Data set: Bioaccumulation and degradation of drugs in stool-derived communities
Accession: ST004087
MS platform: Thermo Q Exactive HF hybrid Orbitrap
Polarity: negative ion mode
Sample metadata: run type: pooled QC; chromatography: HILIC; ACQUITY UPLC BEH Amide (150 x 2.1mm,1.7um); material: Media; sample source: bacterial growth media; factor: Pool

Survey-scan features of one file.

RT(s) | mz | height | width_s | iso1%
146 | 387.225 | 8.8e5 | 2 | 16
146 | 146.045 | 7.4e5 | 2 | -
146 | 448.230 | 6.9e5 | 2 | 21
146 | 397.020 | 4.7e5 | 2 | -
146 | 343.199 | 4.7e5 | 3 | -
146 | 193.073 | 3.8e5 | 2 | -
146 | 369.178 | 3.5e5 | 4 | -
146 | 274.120 | 3.2e5 | 2 | -
146 | 201.051 | 3.0e5 | 6 | -
146 | 273.088 | 3.0e5 | 2 | -
146 | 98.024 | 2.6e5 | 3 | -
146 | 237.099 | 2.5e5 | 2 | -
146 | 516.249 | 2.4e5 | 2 | -
146 | 513.304 | 2.3e5 | 2 | -
146 | 427.257 | 2.2e5 | 4 | -
146 | 147.029 | 2.2e5 | 3 | -
146 | 185.093 | 2.0e5 | 2 | -
146 | 243.099 | 2.0e5 | 2 | -
146 | 283.945 | 1.9e5 | 2 | -
146 | 272.125 | 1.7e5 | 3 | -
146 | 326.109 | 1.6e5 | 2 | -
146 | 387.061 | 1.5e5 | 3 | -
146 | 74.024 | 1.5e5 | 2 | -
146 | 484.278 | 1.4e5 | 3 | -
146 | 255.099 | 1.3e5 | 3 | -
147 | 111.019 | 1.4e6 | 3 | -
147 | 242.052 | 1.0e6 | 4 | -
147 | 61.987 | 8.1e5 | 3 | -
147 | 277.119 | 6.9e5 | 3 | 16
147 | 301.141 | 6.4e5 | 2 | -
147 | 355.163 | 6.3e5 | 3 | 18
147 | 302.136 | 6.1e5 | 3 | -
147 | 176.002 | 3.8e5 | 4 | -
147 | 191.019 | 3.7e5 | 3 | -
147 | 351.060 | 3.4e5 | 2 | -
147 | 201.088 | 3.4e5 | 4 | -
147 | 335.073 | 2.9e5 | 2 | -
147 | 294.083 | 2.6e5 | 2 | -
147 | 471.282 | 2.2e5 | 2 | -
147 | 287.968 | 2.2e5 | 2 | -
147 | 157.025 | 2.1e5 | 2 | -
147 | 275.089 | 2.1e5 | 3 | -
147 | 345.130 | 1.9e5 | 3 | -
147 | 267.010 | 1.9e5 | 4 | -
147 | 391.138 | 1.8e5 | 2 | -
147 | 273.110 | 1.6e5 | 3 | -
147 | 284.045 | 1.5e5 | 5 | -
147 | 405.155 | 1.3e5 | 2 | -
147 | 70.029 | 1.3e5 | 2 | -
147 | 387.189 | 1.3e5 | 4 | -
147 | 96.969 | 1.3e5 | 3 | -
147 | 469.230 | 1.3e5 | 3 | -
147 | 240.099 | 1.2e5 | 3 | -
147 | 356.066 | 1.2e5 | 3 | -
147 | 357.178 | 1.2e5 | 2 | -
147 | 259.049 | 1.1e6 | 2 | -
147 | 287.125 | 9.1e5 | 3 | 12
147 | 231.099 | 8.0e5 | 3 | -
147 | 300.102 | 6.8e5 | 6 | -
147 | 78.985 | 4.4e5 | 2 | -
147 | 304.134 | 4.0e5 | 2 | -
147 | 257.114 | 3.1e5 | 3 | -
147 | 156.093 | 3.0e5 | 3 | -
147 | 219.077 | 3.0e5 | 2 | -
147 | 367.105 | 2.7e5 | 3 | -
147 | 429.199 | 2.5e5 | 2 | -
147 | 617.276 | 2.4e5 | 2 | -
147 | 362.176 | 2.2e5 | 3 | -
147 | 243.062 | 2.2e5 | 2 | -
147 | 334.977 | 2.1e5 | 3 | -
147 | 158.045 | 2.0e5 | 4 | -
147 | 793.412 | 1.9e5 | 2 | -
147 | 274.093 | 1.7e5 | 4 | -
147 | 442.267 | 1.5e5 | 3 | -
147 | 175.024 | 1.5e5 | 3 | -
147 | 246.062 | 1.3e5 | 3 | -
147 | 176.997 | 1.3e5 | 5 | -
147 | 68.995 | 1.0e6 | 10 | -
147 | 187.941 | 8.7e5 | 3 | -
147 | 187.072 | 8.2e5 | 3 | -
147 | 756.395 | 6.7e5 | 3 | 43
147 | 445.183 | 6.7e5 | 2 | 24
147 | 366.180 | 6.3e5 | 3 | 28
147 | 232.931 | 4.9e5 | 3 | 19
147 | 510.267 | 4.7e5 | 3 | 32
147 | 229.937 | 2.5e5 | 3 | -
147 | 316.115 | 2.0e5 | 3 | -
147 | 218.067 | 1.7e5 | 4 | -
147 | 301.177 | 1.2e5 | 3 | -
148 | 142.050 | 1.1e6 | 2 | 6
148 | 279.135 | 6.6e5 | 3 | 20
148 | 322.114 | 6.6e5 | 2 | -
148 | 272.162 | 4.8e5 | 3 | -
148 | 459.199 | 2.3e5 | 3 | -
148 | 217.083 | 1.9e5 | 2 | -
148 | 444.197 | 1.4e5 | 2 | -
148 | 272.024 | 1.4e5 | 2 | -
148 | 346.108 | 1.3e5 | 2 | -
148 | 375.178 | 1.3e5 | 2 | -
148 | 392.183 | 1.2e5 | 3 | -
148 | 103.003 | 1.2e5 | 4 | -
148 | 363.178 | 4.0e5 | 4 | -
148 | 117.928 | 4.0e5 | 3 | -
148 | 376.188 | 3.8e5 | 4 | -
148 | 177.040 | 3.8e5 | 2 | -
148 | 215.092 | 2.7e5 | 3 | -
148 | 144.077 | 2.7e5 | 2 | -
148 | 501.200 | 2.5e5 | 2 | -
148 | 470.262 | 1.8e5 | 3 | -
148 | 323.102 | 1.8e5 | 2 | -
148 | 385.173 | 1.3e5 | 4 | -
149 | 305.081 | 9.9e5 | 1 | -
149 | 365.120 | 8.2e5 | 2 | -
149 | 409.147 | 8.1e5 | 2 | -
149 | 201.957 | 4.5e5 | 2 | -
149 | 401.157 | 4.1e5 | 2 | -
149 | 245.096 | 3.8e5 | 3 | -
149 | 134.046 | 3.7e5 | 5 | -
149 | 88.039 | 3.7e5 | 2 | -
149 | 131.045 | 2.7e5 | 2 | -
149 | 333.130 | 2.5e5 | 3 | -
149 | 284.162 | 2.4e5 | 3 | -
149 | 444.246 | 2.4e5 | 2 | -
149 | 236.093 | 2.3e5 | 2 | -
149 | 314.136 | 2.2e5 | 4 | -
149 | 657.327 | 2.1e5 | 3 | 44
149 | 114.933 | 2.1e5 | 2 | -
149 | 134.894 | 2.0e5 | 2 | -
149 | 260.104 | 1.9e5 | 2 | -
149 | 170.045 | 1.7e5 | 5 | -
149 | 118.923 | 1.7e5 | 3 | -
149 | 409.246 | 1.7e5 | 4 | -
149 | 194.905 | 1.4e5 | 2 | -
149 | 105.018 | 1.4e5 | 4 | -
149 | 447.225 | 1.3e5 | 3 | -
149 | 393.188 | 1.4e6 | 2 | 12
149 | 221.093 | 1.2e6 | 3 | 14
149 | 297.070 | 5.6e5 | 2 | -
149 | 396.033 | 4.9e5 | 1 | -
149 | 131.034 | 4.4e5 | 5 | -
149 | 326.125 | 2.3e5 | 3 | -
149 | 224.067 | 2.2e5 | 3 | -
149 | 488.273 | 1.8e5 | 1 | -
149 | 379.136 | 1.5e5 | 2 | -
149 | 235.926 | 1.3e5 | 3 | -
149 | 71.013 | 1.3e6 | 5 | -
149 | 143.034 | 1.0e6 | 5 | 7
149 | 129.936 | 8.1e5 | 2 | -
149 | 99.925 | 6.5e5 | 3 | -
149 | 269.112 | 6.0e5 | 4 | -
149 | 113.006 | 4.8e5 | 3 | -
149 | 187.022 | 3.9e5 | 3 | -
149 | 266.088 | 2.6e5 | 3 | -
149 | 174.926 | 2.5e5 | 2 | -
149 | 261.979 | 2.4e5 | 3 | -
149 | 252.099 | 2.3e5 | 2 | -
149 | 114.027 | 1.4e5 | 1 | -
149 | 171.931 | 1.2e5 | 2 | -
150 | 792.861 | 1.0e6 | 3 | 12
150 | 860.849 | 6.6e5 | 3 | -
150 | 691.382 | 1.9e5 | 2 | -
150 | 759.369 | 1.8e5 | 2 | -
150 | 281.112 | 1.7e5 | 3 | -
150 | 403.035 | 1.4e5 | 2 | -
150 | 100.951 | 1.3e5 | 6 | -
151 | 248.054 | 1.3e6 | 2 | 11
151 | 316.042 | 7.5e5 | 2 | 18
151 | 267.060 | 7.0e5 | 2 | -
151 | 384.029 | 3.7e5 | 2 | -
151 | 335.047 | 3.5e5 | 2 | -
151 | 102.956 | 2.4e5 | 4 | -
151 | 289.081 | 2.3e5 | 2 | -
151 | 452.017 | 2.1e5 | 2 | -
151 | 523.253 | 2.0e5 | 3 | -
151 | 84.990 | 1.7e5 | 4 | -
151 | 212.115 | 1.4e5 | 2 | -
151 | 520.004 | 1.4e5 | 2 | -
151 | 725.375 | 1.3e5 | 3 | -
151 | 690.880 | 5.4e5 | 3 | -
151 | 758.867 | 5.3e5 | 3 | -
151 | 826.855 | 3.5e5 | 3 | -
151 | 622.892 | 3.2e5 | 3 | -
151 | 894.842 | 1.9e5 | 2 | -
151 | 793.363 | 1.4e5 | 2 | 88
151 | 827.357 | 1.3e5 | 3 | -
151 | 62.240 | 1.2e5 | 3 | -
152 | 184.059 | 3.7e5 | 2 | -
152 | 112.648 | 1.6e5 | 3 | -
152 | 367.110 | 1.4e5 | 3 | -
152 | 287.068 | 1.2e5 | 3 | -
152 | 132.923 | 1.4e6 | 5 | -
152 | 116.920 | 9.9e5 | 7 | 6
152 | 101.933 | 7.9e5 | 7 | -
152 | 145.923 | 4.8e5 | 6 | -
152 | 323.084 | 4.7e5 | 3 | -
152 | 299.123 | 4.4e5 | 3 | -
152 | 113.925 | 4.0e5 | 5 | -
152 | 739.923 | 2.9e5 | 2 | -
152 | 391.071 | 2.4e5 | 2 | -
152 | 142.928 | 2.4e5 | 5 | -
152 | 117.918 | 2.3e5 | 5 | -
152 | 215.997 | 2.2e5 | 4 | -
152 | 102.931 | 1.9e5 | 9 | -
152 | 807.911 | 1.8e5 | 2 | -
152 | 156.077 | 1.8e5 | 2 | -
152 | 133.923 | 1.7e5 | 5 | -
152 | 228.049 | 1.7e5 | 3 | -
152 | 495.190 | 1.6e5 | 2 | -
152 | 543.169 | 1.5e5 | 2 | -
152 | 146.921 | 1.3e5 | 6 | -
153 | 399.985 | 9.8e5 | 2 | -
153 | 105.018 | 7.3e5 | 1 | -
153 | 467.973 | 6.4e5 | 2 | -
153 | 473.208 | 5.9e5 | 3 | -
153 | 535.960 | 4.7e5 | 3 | -
153 | 603.948 | 3.9e5 | 2 | -
153 | 98.938 | 3.9e5 | 8 | -
153 | 223.083 | 3.3e5 | 5 | -
153 | 475.181 | 3.3e5 | 3 | -
153 | 671.936 | 2.7e5 | 2 | -
153 | 360.128 | 1.5e5 | 3 | -
153 | 331.998 | 1.3e6 | 3 | 8
153 | 227.077 | 1.1e6 | 2 | -
153 | 173.926 | 8.0e5 | 7 | -
153 | 201.981 | 3.9e5 | 2 | -
153 | 370.162 | 3.5e5 | 4 | -
153 | 209.066 | 2.0e5 | 2 | -
154 | 160.061 | 1.1e6 | 4 | -
154 | 415.035 | 5.2e5 | 2 | -
154 | 316.188 | 4.1e5 | 3 | -
154 | 285.107 | 3.7e5 | 3 | -
154 | 483.022 | 3.2e5 | 2 | -
154 | 305.018 | 2.9e5 | 2 | -
154 | 338.133 | 2.8e5 | 2 | -
154 | 551.010 | 2.6e5 | 2 | -
154 | 400.220 | 2.1e5 | 2 | -
154 | 297.071 | 1.7e5 | 2 | -
154 | 144.038 | 1.5e5 | 3 | -
154 | 219.081 | 1.4e6 | 3 | -
154 | 124.007 | 1.0e6 | 2 | -
154 | 356.147 | 9.6e5 | 2 | -
154 | 381.188 | 9.3e5 | 2 | -
154 | 411.199 | 9.1e5 | 2 | 26
154 | 602.284 | 7.0e5 | 3 | 43
154 | 347.047 | 6.8e5 | 3 | -
154 | 170.045 | 5.3e5 | 2 | -
154 | 499.205 | 5.3e5 | 3 | -
154 | 399.144 | 4.8e5 | 2 | -
154 | 201.051 | 4.7e5 | 3 | -
154 | 256.044 | 4.3e5 | 1 | -
154 | 128.442 | 4.2e5 | 2 | -
154 | 358.199 | 3.8e5 | 3 | -
154 | 569.258 | 3.2e5 | 2 | -
154 | 342.131 | 3.2e5 | 2 | -
154 | 443.178 | 2.9e5 | 4 | -
154 | 272.162 | 2.9e5 | 3 | -
154 | 341.183 | 2.4e5 | 5 | -
154 | 287.034 | 2.2e5 | 2 | -
154 | 256.094 | 2.1e5 | 2 | -
154 | 512.273 | 2.1e5 | 2 | -
154 | 270.146 | 2.0e5 | 2 | -
154 | 474.211 | 1.7e5 | 2 | -
154 | 415.220 | 1.7e5 | 5 | -
154 | 338.109 | 1.2e6 | 1 | -
154 | 77.024 | 1.0e6 | 2 | -
154 | 77.026 | 1.0e6 | 2 | -
154 | 284.162 | 1.0e6 | 2 | -
154 | 129.032 | 8.5e5 | 2 | -
154 | 131.034 | 7.7e5 | 4 | -
154 | 132.029 | 7.5e5 | 2 | -
154 | 173.056 | 6.8e5 | 2 | -
154 | 185.056 | 6.5e5 | 5 | -
154 | 329.109 | 5.2e5 | 2 | -
154 | 326.110 | 4.3e5 | 2 | -
154 | 327.131 | 3.7e5 | 3 | -
154 | 207.051 | 3.1e5 | 4 | -
154 | 167.020 | 3.0e5 | 2 | -
154 | 171.041 | 2.9e5 | 2 | -
154 | 369.214 | 2.8e5 | 2 | -
154 | 314.172 | 2.1e5 | 3 | -
154 | 125.024 | 1.9e5 | 4 | -
154 | 95.013 | 1.8e5 | 4 | -
155 | 115.003 | 1.4e6 | 2 | -
155 | 249.091 | 1.4e6 | 2 | -
155 | 87.008 | 1.3e6 | 3 | -
155 | 279.099 | 1.3e6 | 2 | -
155 | 293.115 | 1.2e6 | 2 | -
155 | 144.030 | 1.2e6 | 2 | -
155 | 188.056 | 1.2e6 | 2 | -
155 | 216.051 | 1.0e6 | 1 | -
155 | 193.071 | 9.7e5 | 2 | -
155 | 332.183 | 9.7e5 | 2 | -
155 | 129.018 | 8.2e5 | 2 | -
155 | 431.167 | 6.1e5 | 1 | -
155 | 371.266 | 6.0e5 | 2 | -
155 | 204.051 | 5.4e5 | 2 | -
155 | 176.056 | 4.9e5 | 2 | -
155 | 61.987 | 4.7e5 | 2 | -
155 | 242.052 | 4.6e5 | 2 | -
155 | 117.928 | 4.4e5 | 2 | -
155 | 393.188 | 4.1e5 | 2 | -
155 | 324.094 | 3.9e5 | 1 | -
155 | 218.067 | 3.9e5 | 2 | -
155 | 202.108 | 3.8e5 | 4 | -
155 | 126.019 | 3.8e5 | 3 | -
155 | 284.045 | 3.6e5 | 2 | -
155 | 379.137 | 3.5e5 | 2 | -
155 | 114.055 | 3.4e5 | 4 | -
155 | 416.131 | 3.3e5 | 3 | -
155 | 445.231 | 2.5e5 | 3 | -
155 | 352.151 | 2.4e5 | 3 | -
155 | 114.027 | 2.3e5 | 5 | -
155 | 158.045 | 1.6e5 | 2 | -
155 | 278.115 | 1.5e5 | 2 | -
155 | 682.379 | 1.3e6 | 2 | 39
155 | 440.252 | 1.3e6 | 2 | -
155 | 344.183 | 1.3e6 | 2 | -
155 | 301.152 | 1.2e6 | 2 | -
155 | 354.131 | 1.0e6 | 2 | -
155 | 85.028 | 9.6e5 | 3 | -
155 | 583.310 | 9.3e5 | 2 | 23
155 | 470.189 | 6.7e5 | 1 | -
155 | 205.035 | 6.5e5 | 2 | -
155 | 232.028 | 5.5e5 | 2 | -
155 | 264.110 | 5.2e5 | 3 | -
155 | 294.052 | 3.8e5 | 3 | -
155 | 246.062 | 3.3e5 | 2 | -
155 | 222.077 | 3.2e5 | 3 | -
155 | 134.894 | 2.8e5 | 2 | -
155 | 280.989 | 2.7e5 | 2 | -
155 | 64.269 | 2.1e5 | 2 | -
155 | 114.933 | 2.1e5 | 4 | -
155 | 218.116 | 1.9e5 | 2 | -
155 | 92.006 | 1.3e5 | 8 | -
156 | 666.348 | 1.1e6 | 2 | -
156 | 205.065 | 8.4e5 | 2 | -
156 | 275.089 | 7.2e5 | 2 | -
156 | 439.220 | 4.9e5 | 2 | -
156 | 132.066 | 4.3e5 | 2 | -
156 | 232.931 | 4.1e5 | 2 | -
156 | 343.199 | 3.3e5 | 2 | -
156 | 540.232 | 2.6e5 | 1 | -
156 | 229.937 | 2.1e5 | 3 | -
156 | 486.237 | 1.3e5 | 3 | -
156 | 342.167 | 1.4e6 | 2 | 15
156 | 188.092 | 1.0e6 | 5 | -
156 | 640.332 | 9.0e5 | 2 | 38
156 | 353.157 | 8.9e5 | 2 | -
156 | 228.062 | 5.1e5 | 2 | -
156 | 121.029 | 3.7e5 | 17 | -
156 | 335.146 | 3.7e5 | 2 | -
156 | 241.080 | 3.1e5 | 2 | -
157 | 302.172 | 7.4e5 | 5 | -
157 | 576.235 | 5.9e5 | 2 | -
157 | 435.200 | 5.5e5 | 2 | -
157 | 704.310 | 4.8e5 | 3 | 32
157 | 292.131 | 4.7e5 | 2 | -
157 | 129.103 | 2.2e5 | 3 | -
157 | 473.153 | 2.1e5 | 2 | -
157 | 447.192 | 8.7e5 | 3 | -
157 | 261.073 | 5.9e5 | 2 | -
157 | 286.105 | 3.4e5 | 4 | -
157 | 159.040 | 3.4e5 | 2 | -
157 | 283.055 | 3.0e5 | 2 | -
157 | 349.162 | 2.8e5 | 10 | -
157 | 373.123 | 2.7e5 | 2 | -
157 | 289.141 | 2.0e5 | 3 | -
157 | 385.257 | 2.0e5 | 2 | -
157 | 233.078 | 1.9e5 | 2 | -
157 | 395.167 | 1.8e5 | 2 | -
157 | 60.765 | 1.8e5 | 2 | -
157 | 60.766 | 1.7e5 | 2 | -
157 | 469.206 | 1.7e5 | 1 | -
157 | 431.142 | 1.0e6 | 2 | -
157 | 475.205 | 7.6e5 | 2 | -
157 | 351.105 | 5.3e5 | 2 | -
157 | 329.060 | 5.1e5 | 2 | -
157 | 314.993 | 3.3e5 | 2 | -
157 | 104.034 | 3.2e5 | 3 | -
157 | 327.118 | 3.1e5 | 3 | -
157 | 153.066 | 2.8e5 | 2 | -
157 | 64.782 | 2.3e5 | 3 | -
157 | 64.783 | 2.3e5 | 3 | -
157 | 376.136 | 2.1e5 | 3 | -
157 | 359.056 | 1.9e5 | 3 | -
157 | 146.938 | 1.5e5 | 2 | -
157 | 312.120 | 1.5e5 | 2 | -
157 | 487.241 | 1.3e5 | 3 | -
158 | 854.427 | 3.7e5 | 2 | 41
158 | 433.194 | 3.3e5 | 2 | -
158 | 250.094 | 3.3e5 | 5 | -
158 | 310.097 | 2.6e5 | 4 | -
158 | 260.127 | 1.5e5 | 3 | -
158 | 331.113 | 6.2e5 | 3 | -
158 | 275.071 | 4.8e5 | 3 | -
158 | 435.246 | 4.0e5 | 2 | -
158 | 576.271 | 2.8e5 | 2 | -
158 | 406.183 | 2.3e5 | 5 | -
159 | 395.131 | 7.0e5 | 3 | -
159 | 355.199 | 6.4e5 | 3 | -
